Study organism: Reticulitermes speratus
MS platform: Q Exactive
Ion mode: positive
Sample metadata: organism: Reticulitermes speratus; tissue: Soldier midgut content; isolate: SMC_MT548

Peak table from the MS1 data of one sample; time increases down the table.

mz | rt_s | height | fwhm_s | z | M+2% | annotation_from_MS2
683.5248 | 2334 | 2.3e5 | 10 | 1 | - |
638.5726 | 2336 | 1.8e7 | 12 | 1 | 10 | DG 36:2, C39H72O5 [M+NH4]+
659.5017 | 2336 | 8.9e6 | 12 | 1 | 13 |
643.5274 | 2336 | 4.0e6 | 12 | 1 | 10 |
678.5672 | 2336 | 2.5e6 | 12 | 1 | 12 | C41H76NO6+
699.4965 | 2336 | 8.7e5 | 10 | 1 | 11 |
339.2891 | 2336 | 6.7e5 | 12 | 1 | - | C21H39O3+
752.6405 | 2336 | 2.0e5 | 20 | 1 | 12 |
727.4888 | 2336 | 2.0e5 | 10 | 1 | - |
666.6036 | 2336 | 1.9e5 | 12 | 1 | - |
705.4974 | 2336 | 1.8e5 | 10 | 1 | - |
621.5463 | 2336 | 1.5e5 | 12 | 1 | - |
711.5159 | 2336 | 1.3e5 | 10 | 1 | - |
790.6565 | 2338 | 9.0e5 | 18 | 1 | 15 |
603.5343 | 2338 | 6.4e5 | 12 | 1 | 10 | C39H72O5 [M+H-H2O]+
811.5856 | 2338 | 3.4e5 | 18 | 1 | 23 |
786.6012 | 2338 | 2.0e5 | 8 | - | - | PC 36:2, C44H84NO8P [M+H]+
594.5827 | 2338 | 1.7e5 | 14 | 1 | - |
795.6116 | 2338 | 1.3e5 | 18 | 1 | - |
662.5722 | 2340 | 7.3e5 | 10 | 1 | 9 |
758.6065 | 2340 | 4.6e5 | 12 | 1 | 10 |
683.4993 | 2340 | 3.7e5 | 10 | 1 | - |
667.5275 | 2340 | 1.6e5 | 12 | 1 | - |
832.2414 | 2344 | 5.0e5 | 12 | 1 | 70 |
774.6019 | 2344 | 4.6e5 | 12 | 1 | 14 | C43H85NO8P+
782.6510 | 2344 | 1.6e5 | 12 | 1 | 22 |
590.5877 | 2344 | 1.3e5 | 14 | 1 | - |
808.6671 | 2354 | 1.5e5 | 11 | 1 | - |
626.5723 | 2355 | 8.5e5 | 12 | 1 | 9 |
647.5017 | 2355 | 6.1e5 | 12 | 1 | 11 |
631.5277 | 2355 | 2.9e5 | 12 | 1 | 6 |
664.5880 | 2357 | 1.6e5 | 12 | 1 | - | DG 38:3, C41H74O5 [M+NH4]+
626.5723 | 2377 | 4.3e5 | 11 | 1 | 11 | DG 35:1, C38H72O5 [M+NH4]+
647.5017 | 2377 | 3.1e5 | 11 | 1 | 12 |
631.5277 | 2377 | 1.3e5 | 11 | 1 | - |
593.5985 | 2379 | 5.8e5 | 13 | 1 | 9 |
896.7141 | 2381 | 1.8e5 | 10 | 1 | - |
772.2745 | 2389 | 2.3e5 | 11 | - | - |
773.2755 | 2389 | 2.0e5 | 10 | 1 | 41 |
628.5512 | 2393 | 2.8e5 | 10 | 1 | - |
740.6407 | 2393 | 1.3e5 | 25 | 1 | - |
798.6825 | 2395 | 3.2e5 | 25 | 1 | 16 |
819.6118 | 2395 | 1.5e5 | 29 | 1 | 28 |
588.5027 | 2397 | 1.9e7 | 12 | 1 | 8 |
609.4316 | 2397 | 5.4e6 | 12 | 1 | 12 |
593.4575 | 2397 | 2.7e6 | 12 | 1 | 8 |
571.4754 | 2397 | 2.5e6 | 12 | 1 | 9 |
616.5334 | 2397 | 3.0e5 | 12 | 1 | - |
591.5036 | 2397 | 2.9e5 | 10 | 1 | - |
825.7016 | 2397 | 2.3e5 | 25 | - | - |
602.5175 | 2397 | 1.3e5 | 10 | - | - |
265.1954 | 2399 | 1.4e5 | 2430 | - | - |
654.5674 | 2403 | 4.1e6 | 10 | 1 | 10 | C39H72O6 [M+NH4]+
766.6564 | 2403 | 3.2e6 | 17 | 1 | 15 |
787.5856 | 2403 | 1.4e6 | 17 | 1 | 18 |
675.4965 | 2403 | 1.4e6 | 10 | 1 | 14 |
771.6115 | 2403 | 5.4e5 | 17 | 1 | 12 |
659.5226 | 2403 | 4.5e5 | 10 | 1 | - |
824.6983 | 2403 | 3.8e5 | 27 | - | - |
826.7129 | 2403 | 3.1e5 | 17 | 1 | 11 |
847.6432 | 2403 | 1.8e5 | 17 | 1 | 33 |
813.6012 | 2404 | 1.6e6 | 22 | 1 | 19 |
797.6273 | 2404 | 5.9e5 | 22 | 1 | - |
852.7298 | 2404 | 3.3e5 | 20 | 1 | 18 |
873.6593 | 2404 | 2.1e5 | 17 | 1 | 34 |
845.6275 | 2404 | 1.8e5 | 25 | 1 | - |
666.5671 | 2404 | 1.4e5 | 23 | - | - |
620.5769 | 2404 | 1.3e5 | 10 | 1 | - |
792.6721 | 2406 | 4.0e6 | 20 | 1 | 17 | C48H90NO7+
906.2610 | 2411 | 3.0e5 | 12 | 1 | 87 |
680.5830 | 2412 | 5.0e6 | 10 | 1 | 12 |
701.5122 | 2412 | 1.6e6 | 10 | 1 | 14 |
685.5382 | 2412 | 5.0e5 | 10 | 1 | 10 |
704.5827 | 2412 | 2.0e5 | 10 | 1 | - |
635.5017 | 2416 | 1.8e5 | 11 | 1 | - |
614.5722 | 2418 | 1.7e5 | 11 | 1 | - | C37H72O5 [M+NH4]+
780.6719 | 2426 | 1.5e5 | 21 | 1 | 21 |
640.5881 | 2428 | 3.4e6 | 11 | 1 | 11 | DG 36:1, C39H74O5 [M+NH4]+
661.5174 | 2428 | 2.4e6 | 11 | 1 | 12 |
645.5433 | 2428 | 1.1e6 | 11 | 1 | 10 |
605.5501 | 2428 | 1.5e5 | 13 | 1 | - |
666.6036 | 2431 | 1.3e5 | 12 | 1 | - | DG 38:2, C41H76O5 [M+NH4]+
668.5831 | 2433 | 2.0e5 | 10 | 1 | 12 |
624.5931 | 2446 | 3.0e5 | 10 | 1 | 12 |
645.5223 | 2446 | 2.6e5 | 10 | 1 | 14 |
810.6381 | 2452 | 2.5e6 | 11 | 1 | 13 |
832.6199 | 2452 | 5.0e5 | 11 | 1 | 14 |
848.5939 | 2452 | 4.1e5 | 13 | 1 | 19 |
666.6039 | 2452 | 1.8e5 | 11 | 1 | 9 |
870.5763 | 2452 | 1.4e5 | 11 | 1 | 19 |
687.5330 | 2452 | 1.4e5 | 9 | 1 | - |
620.4745 | 2457 | 2.1e5 | 12 | 1 | - |
620.5767 | 2457 | 1.3e5 | 10 | 1 | - |
846.2934 | 2460 | 2.1e5 | 11 | 1 | 68 |
896.7139 | 2467 | 2.9e5 | 9 | 1 | 24 |
981.2805 | 2469 | 2.5e5 | 8 | 1 | 48 |
980.2798 | 2469 | 2.5e5 | 11 | - | - |
798.6379 | 2478 | 2.7e5 | 12 | 1 | 29 |
815.6169 | 2487 | 3.3e5 | 22 | 1 | 22 |
794.6876 | 2488 | 7.2e5 | 22 | 1 | 16 |
824.6537 | 2495 | 6.0e5 | 12 | 1 | 17 |
708.6142 | 2497 | 2.2e5 | 9 | 1 | 15 | C43H78O6 [M+NH4]+
682.5985 | 2499 | 5.5e5 | 11 | 1 | 10 |
703.5276 | 2499 | 2.0e5 | 11 | 1 | 12 |
920.3129 | 2519 | 1.3e5 | 9 | 1 | 84 |
1054.2991 | 2521 | 1.7e5 | 10 | 1 | 97 |
890.7819 | 2571 | 2.9e5 | 10 | 1 | - |
911.7109 | 2571 | 1.3e5 | 8 | 1 | - |
633.5247 | 2591 | 1.4e5 | 13 | 1 | - |
609.5246 | 2592 | 1.9e5 | 18 | 1 | - |
890.7824 | 2594 | 2.3e5 | 9 | 1 | 29 |
916.7980 | 2600 | 2.7e5 | 10 | 1 | - |
1204.3359 | 2614 | 1.2e5 | 8 | 1 | 41 |
808.7035 | 2623 | 1.2e5 | 17 | 1 | - |
882.7346 | 2625 | 2.2e5 | 10 | 1 | 25 |
834.7193 | 2631 | 2.0e5 | 15 | 1 | 17 |
704.6561 | 2631 | 1.3e5 | 14 | 1 | - |
860.7346 | 2642 | 1.8e5 | 14 | 1 | 18 |
764.6771 | 2646 | 1.5e5 | 21 | 1 | 18 |
790.6927 | 2666 | 2.0e5 | 15 | 1 | - |
816.7085 | 2669 | 1.6e5 | 19 | 1 | - | TG 48:4, C51H90O6 [M+NH4]+
896.7562 | 2681 | 1.8e5 | 11 | 1 | - |
836.7346 | 2691 | 2.5e5 | 13 | 1 | 19 |
860.7347 | 2691 | 2.1e5 | 10 | 1 | - |
778.6927 | 2691 | 2.0e5 | 11 | 1 | - |
766.6925 | 2693 | 4.5e5 | 12 | 1 | 15 | TG 44:1, C47H88O6 [M+NH4]+
862.7500 | 2693 | 4.2e5 | 14 | 1 | 18 |
787.6220 | 2693 | 1.7e5 | 12 | 1 | 19 |
804.7085 | 2695 | 3.5e5 | 12 | 1 | - |
886.7507 | 2695 | 2.6e5 | 10 | 1 | 21 |
825.6377 | 2695 | 1.5e5 | 10 | 1 | - |
896.7569 | 2697 | 1.7e5 | 12 | 1 | 20 |
792.7085 | 2701 | 4.5e5 | 26 | - | - | C49H90O6 [M+NH4]+
813.6390 | 2703 | 1.6e5 | 26 | - | - |
922.7722 | 2703 | 1.5e5 | 31 | 1 | 24 |
880.7189 | 2705 | 1.5e6 | 10 | 1 | 22 |
901.6481 | 2705 | 3.3e5 | 10 | 1 | 26 |
885.6740 | 2705 | 1.2e5 | 10 | 1 | - |
818.7242 | 2712 | 6.5e5 | 17 | 1 | - |
839.6532 | 2712 | 2.6e5 | 21 | 1 | - |
780.7085 | 2714 | 3.1e5 | 19 | 1 | 14 | TG 45:1, C48H90O6 [M+NH4]+
948.7877 | 2714 | 3.0e5 | 28 | 1 | 17 |
793.7117 | 2714 | 2.6e5 | 26 | - | - |
801.6378 | 2714 | 1.3e5 | 15 | 1 | 15 |
806.7241 | 2729 | 2.3e5 | 27 | 1 | - | C50H92O6 [M+NH4]+
844.7397 | 2731 | 4.8e5 | 23 | 1 | - | TG 50:4, C53H94O6 [M+NH4]+
832.7398 | 2731 | 2.8e5 | 33 | 1 | - |
865.6690 | 2731 | 1.9e5 | 23 | 1 | - |
896.7713 | 2739 | 4.7e5 | 12 | 1 | 32 |
917.7008 | 2739 | 1.8e5 | 10 | 1 | 35 |
924.7877 | 2742 | 5.0e5 | 12 | 1 | 21 |
945.7169 | 2742 | 2.3e5 | 8 | 1 | 22 |
858.7554 | 2742 | 1.7e5 | 17 | 1 | - |
950.8033 | 2745 | 6.5e5 | 10 | 1 | 23 |
971.7327 | 2745 | 2.3e5 | 10 | 1 | - |
768.7087 | 2754 | 1.2e5 | 11 | 1 | - | TG 44:0, C47H90O6 [M+NH4]+
898.7856 | 2756 | 1.4e5 | 10 | 1 | - | C57H104NO6+
794.7241 | 2758 | 1.7e6 | 10 | 1 | 18 |
815.6534 | 2758 | 6.2e5 | 10 | 1 | 21 |
924.7876 | 2758 | 5.7e5 | 10 | 1 | 21 |
870.7559 | 2758 | 2.2e5 | 17 | 1 | - |
945.7174 | 2758 | 2.1e5 | 10 | 1 | - |
799.6794 | 2758 | 1.8e5 | 10 | 1 | - |
950.8032 | 2760 | 6.6e5 | 10 | 1 | 25 |
971.7328 | 2760 | 2.4e5 | 10 | 1 | 30 |
820.7399 | 2762 | 3.3e6 | 12 | 1 | 17 | TG 48:2, C51H94O6 [M+NH4]+
841.6689 | 2762 | 1.1e6 | 12 | 1 | 20 |
825.6951 | 2762 | 3.3e5 | 12 | 1 | 16 |
846.7555 | 2773 | 2.4e6 | 19 | 1 | 19 | TG 50:3, C53H96O6 [M+NH4]+
867.6847 | 2773 | 8.2e5 | 17 | 1 | 24 |
851.7106 | 2773 | 2.7e5 | 17 | 1 | - |
922.7871 | 2773 | 1.8e5 | 13 | 1 | - | C59H104NO6+
301.1261 | 2773 | 1.4e5 | 905 | 1 | - |
808.7398 | 2775 | 8.1e5 | 11 | 1 | 16 |
829.6691 | 2775 | 2.7e5 | 11 | 1 | 25 |
834.7557 | 2779 | 1.1e6 | 21 | 1 | 16 | TG 49:2, C52H96O6 [M+NH4]+
855.6848 | 2779 | 3.5e5 | 21 | 1 | 25 |
872.7712 | 2781 | 1.5e6 | 15 | 1 | 21 |
893.7005 | 2781 | 5.0e5 | 15 | 1 | 27 |
877.7266 | 2781 | 1.3e5 | 17 | 1 | - |
898.7871 | 2787 | 2.2e6 | 11 | 1 | 21 |
919.7163 | 2787 | 7.9e5 | 11 | 1 | 21 |
903.7423 | 2787 | 1.9e5 | 11 | 1 | 20 |
860.7710 | 2789 | 7.7e5 | 19 | 1 | 18 | TG 51:3, C54H98O6 [M+NH4]+
881.7003 | 2789 | 2.6e5 | 16 | 1 | 27 |
874.7862 | 2800 | 4.9e5 | 11 | 1 | 18 |
895.7157 | 2800 | 1.6e5 | 11 | 1 | 22 |
900.8015 | 2802 | 4.6e5 | 9 | 1 | 19 |
921.7307 | 2802 | 1.3e5 | 9 | 1 | 37 |
886.7869 | 2804 | 2.6e5 | 22 | 1 | - |
796.7437 | 2813 | 1.4e5 | 11 | 1 | - |
822.7557 | 2815 | 2.5e6 | 10 | 1 | 18 | TG 48:1, C51H96O6 [M+NH4]+
843.6850 | 2815 | 6.3e5 | 10 | 1 | 19 |
827.7110 | 2815 | 2.0e5 | 10 | 1 | 17 |
945.7327 | 2817 | 1.3e5 | 9 | 1 | - |
848.7714 | 2819 | 1.3e7 | 11 | 1 | 18 | TG 50:2, C53H98O6 [M+NH4]+
869.7003 | 2819 | 3.1e6 | 11 | 1 | 24 |
853.7261 | 2819 | 9.8e5 | 11 | 1 | 20 |
924.8027 | 2819 | 5.5e5 | 9 | 1 | - | C59H102O6 [M+NH4]+
874.7871 | 2826 | 1.0e7 | 14 | 1 | 20 |
